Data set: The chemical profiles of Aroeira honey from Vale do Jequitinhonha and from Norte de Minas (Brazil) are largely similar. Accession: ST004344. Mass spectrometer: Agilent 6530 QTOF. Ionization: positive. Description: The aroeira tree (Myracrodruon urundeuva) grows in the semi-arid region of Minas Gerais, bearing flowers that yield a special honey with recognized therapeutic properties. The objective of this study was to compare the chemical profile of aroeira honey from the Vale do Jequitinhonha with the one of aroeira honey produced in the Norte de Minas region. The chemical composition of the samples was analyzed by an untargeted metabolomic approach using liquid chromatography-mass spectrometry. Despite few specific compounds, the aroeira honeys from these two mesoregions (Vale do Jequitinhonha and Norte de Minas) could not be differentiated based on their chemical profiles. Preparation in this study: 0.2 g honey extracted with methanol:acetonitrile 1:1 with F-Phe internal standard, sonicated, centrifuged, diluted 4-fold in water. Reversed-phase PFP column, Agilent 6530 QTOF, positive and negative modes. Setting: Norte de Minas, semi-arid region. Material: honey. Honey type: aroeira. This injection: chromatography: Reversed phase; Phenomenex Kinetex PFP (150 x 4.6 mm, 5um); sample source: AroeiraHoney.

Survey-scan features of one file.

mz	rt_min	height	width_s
118.916	9.31	2.0e3	10
337.091	9.32	1.9e3	8
127.038	9.32	1.4e3	7
264.122	9.32	1.2e3	6
309.122	9.32	1.1e3	3
216.977	9.32	1.1e3	4
188.071	9.33	1.7e3	8
297.241	9.33	1.4e3	10
204.981	9.33	1.3e3	8
158.155	9.33	1.2e3	9
267.061	9.33	1.1e3	5
289.127	9.34	1.2e3	6
244.046	9.34	2.6e3	5
405.122	9.34	1.3e3	6
105.033	9.34	1.2e3	6
276.955	9.34	1.1e3	6
160.076	9.34	1.1e3	8
407.136	9.34	1.0e3	6
153.028	9.35	3.4e3	5
385.051	9.35	3.3e3	4
439.157	9.35	2.1e3	3
161.061	9.35	2.1e3	25
275.996	9.35	2.0e3	5
105.044	9.35	2.0e3	6
315.154	9.35	1.9e3	19
137.057	9.35	1.7e3	10
217.100	9.35	1.6e3	10
147.982	9.35	1.6e3	7
629.062	9.35	1.4e3	3
226.984	9.35	1.4e3	3
367.069	9.35	1.1e3	10
943.990	9.35	1.1e3	11
107.049	9.36	5.3e3	5
251.014	9.36	3.8e3	5
421.022	9.36	3.7e3	4
427.040	9.36	3.3e3	3
381.118	9.36	3.2e3	7
483.147	9.36	2.3e3	3
123.044	9.36	2.2e3	6
623.046	9.36	2.0e3	3
365.105	9.36	1.9e3	8
316.973	9.36	1.8e3	4
172.061	9.36	1.8e3	6
383.063	9.36	1.8e3	3
327.054	9.36	1.5e3	3
389.172	9.36	1.3e3	6
825.068	9.36	1.3e3	3
249.026	9.37	3.7e3	5
286.203	9.37	2.6e3	4
204.011	9.37	2.3e3	5
177.993	9.37	1.9e3	5
175.007	9.37	1.7e3	4
587.075	9.37	1.5e3	3
372.160	9.37	1.4e3	6
329.176	9.37	1.4e3	5
108.056	9.37	1.4e3	5
240.986	9.37	1.2e3	5
164.985	9.37	1.1e3	4
379.099	9.38	3.4e3	5
371.167	9.38	2.9e3	6
395.076	9.38	1.7e3	4
163.977	9.38	1.6e3	4
186.150	9.38	1.4e3	14
360.135	9.38	1.3e3	5
151.076	9.38	1.3e3	5
450.233	9.38	1.1e3	8
229.097	9.39	1.5e3	8
399.125	9.39	1.5e3	12
359.134	9.40	1.9e3	4
109.028	9.40	1.9e3	10
111.044	9.40	1.8e3	7
345.150	9.40	1.3e3	11
123.118	9.40	1.1e3	5
388.254	9.40	2.0e3	4
120.954	9.40	1.1e3	18
371.228	9.41	3.2e3	4
381.144	9.41	2.0e3	8
343.136	9.41	1.5e3	10
273.123	9.42	4.6e3	6
463.173	9.42	1.6e3	12
343.131	9.42	1.6e3	7
135.118	9.42	1.4e3	3
108.081	9.42	1.4e3	16
445.798	9.43	1.9e3	14
367.130	9.43	1.5e3	6
353.303	9.43	1.1e3	8
261.129	9.44	1.5e3	3
139.076	9.44	1.5e3	7
270.090	9.45	2.4e3	5
289.122	9.45	1.4e3	8
183.093	9.45	1.3e3	5
290.103	9.45	1.5e3	5
317.115	9.45	1.3e3	14
242.116	9.45	1.3e3	4
122.068	9.45	1.3e3	5
152.982	9.45	1.1e3	19
339.081	9.45	1.1e3	3
113.060	9.45	1.1e3	4
265.023	9.46	1.7e3	3
176.069	9.46	1.2e3	6
